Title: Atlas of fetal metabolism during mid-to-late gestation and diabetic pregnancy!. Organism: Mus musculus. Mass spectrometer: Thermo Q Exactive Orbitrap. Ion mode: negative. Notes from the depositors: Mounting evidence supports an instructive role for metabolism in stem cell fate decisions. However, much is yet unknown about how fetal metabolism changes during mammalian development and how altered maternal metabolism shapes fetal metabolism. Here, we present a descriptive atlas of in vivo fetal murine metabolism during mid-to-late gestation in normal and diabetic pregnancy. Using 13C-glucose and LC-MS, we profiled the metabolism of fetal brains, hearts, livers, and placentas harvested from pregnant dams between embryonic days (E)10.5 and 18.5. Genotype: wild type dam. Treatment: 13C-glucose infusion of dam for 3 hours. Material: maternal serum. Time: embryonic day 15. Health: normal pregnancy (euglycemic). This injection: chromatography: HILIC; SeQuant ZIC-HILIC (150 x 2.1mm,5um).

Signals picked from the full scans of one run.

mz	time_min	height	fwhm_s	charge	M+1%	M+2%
359.083	6.35	1.1e5	19	-	-	-
334.887	6.35	1.0e5	22	-	-	-
228.993	6.35	9.7e4	28	-	-	-
251.002	6.35	9.6e4	19	-	-	-
182.955	6.35	9.5e4	134	-	-	-
335.111	6.35	9.1e4	28	-	-	-
182.956	6.35	9.0e4	34	-	-	-
335.027	6.35	8.9e4	34	-	-	-
345.068	6.35	7.2e4	19	-	-	-
379.011	6.35	6.8e4	13	-	-	-
173.081	6.35	5.7e4	37	-	-	-
455.079	6.35	5.6e4	16	-	-	-
227.102	6.35	5.6e4	56	-	-	-
377.057	6.35	5.6e4	28	-	-	-
568.117	6.35	3.9e4	13	-	-	-
83.762	6.35	3.6e4	19	-	-	-
335.021	6.35	3.3e4	16	-	-	-
317.072	6.35	3.2e4	16	-	-	-
220.991	6.35	3.0e4	13	-	-	-
123.901	6.35	2.2e4	25	-	-	-
197.021	6.41	2.7e5	28	-	-	-
333.067	6.41	1.8e5	22	1	12	65
182.935	6.41	1.6e5	37	-	-	-
347.083	6.41	1.1e5	40	-	-	-
211.000	6.41	1.1e5	40	-	-	-
184.933	6.41	5.7e4	130	-	-	-
413.070	6.41	5.7e4	16	-	-	-
94.991	6.41	3.7e4	83	-	-	-
93.016	6.41	3.6e4	133	-	-	-
365.049	6.41	3.6e4	16	-	-	-
332.124	6.41	3.5e4	16	-	-	-
94.969	6.41	3.4e4	86	-	-	-
204.975	6.41	2.9e4	13	-	-	-
166.029	6.41	1.8e4	22	-	-	-
200.002	6.41	1.7e4	16	-	-	-
632.169	6.41	1.7e4	25	-	-	-
503.076	6.46	1.3e5	16	-	-	-
525.057	6.46	1.3e5	16	-	-	-
182.992	6.46	1.2e5	13	-	-	-
671.103	6.46	1.0e5	13	-	-	-
335.120	6.46	8.7e4	13	-	-	-
547.039	6.46	7.0e4	16	-	-	-
379.028	6.46	5.7e4	16	-	-	-
154.016	6.46	3.3e4	19	-	-	-
142.916	6.51	3.6e5	27	-	-	-
140.918	6.51	3.4e5	27	-	-	-
205.036	6.51	2.4e5	22	-	-	-
248.059	6.51	1.3e5	34	-	-	-
230.968	6.51	1.3e5	13	-	-	-
228.970	6.51	1.3e5	13	-	-	-
216.953	6.51	1.1e5	13	-	-	-
318.000	6.51	1.0e5	19	-	-	-
272.943	6.51	9.8e4	16	-	-	-
270.945	6.51	9.5e4	16	-	-	-
214.955	6.51	8.6e4	13	-	-	-
332.858	6.51	6.1e4	13	-	-	-
272.979	6.51	6.0e4	13	-	-	-
300.008	6.51	5.8e4	13	-	-	-
444.958	6.51	5.7e4	25	-	-	-
330.860	6.51	5.7e4	13	-	-	-
178.070	6.51	2.5e4	25	-	-	-
224.978	6.56	5.1e5	30	-	-	-
268.928	6.56	2.2e5	15	-	-	-
270.926	6.56	1.8e5	18	-	-	-
226.975	6.56	1.7e5	30	-	-	-
305.044	6.56	1.4e5	37	-	-	-
316.003	6.56	1.1e5	19	-	-	-
339.000	6.56	9.6e4	21	-	-	-
337.003	6.56	9.4e4	18	-	-	-
212.969	6.56	7.6e4	16	-	-	-
210.971	6.56	5.8e4	16	-	-	-
255.880	6.56	5.6e4	13	-	-	-
253.883	6.56	4.9e4	13	-	-	-
203.091	6.56	4.4e4	13	-	-	-
134.987	6.56	4.3e4	40	-	-	-
135.046	6.56	4.2e4	37	-	-	-
248.901	6.56	3.5e4	12	-	-	-
167.026	6.62	4.1e5	27	-	-	-
269.014	6.62	1.5e5	18	-	-	-
239.114	6.62	1.5e5	24	-	-	-
196.073	6.62	1.2e5	18	-	-	-
130.956	6.62	1.1e5	21	-	-	-
182.824	6.62	1.1e5	12	-	-	-
267.017	6.62	9.2e4	18	-	-	-
249.941	6.62	7.9e4	12	-	-	-
273.108	6.62	7.6e4	21	-	-	-
157.049	6.62	7.1e4	204	-	-	-
253.018	6.62	6.3e4	15	-	-	-
187.090	6.62	6.1e4	15	-	-	-
203.055	6.62	5.4e4	19	-	-	-
330.918	6.66	3.7e5	12	-	-	-
138.874	6.66	2.7e5	18	-	-	-
136.876	6.66	2.5e5	24	-	-	-
312.907	6.66	2.4e5	12	-	-	-
272.053	6.66	2.4e5	18	-	-	-
411.081	6.66	2.3e5	27	-	-	-
209.933	6.66	2.1e5	15	-	-	-
285.044	6.66	2.0e5	15	-	-	-
96.994	6.66	1.9e5	12	-	-	-
286.911	6.66	1.8e5	15	-	-	-
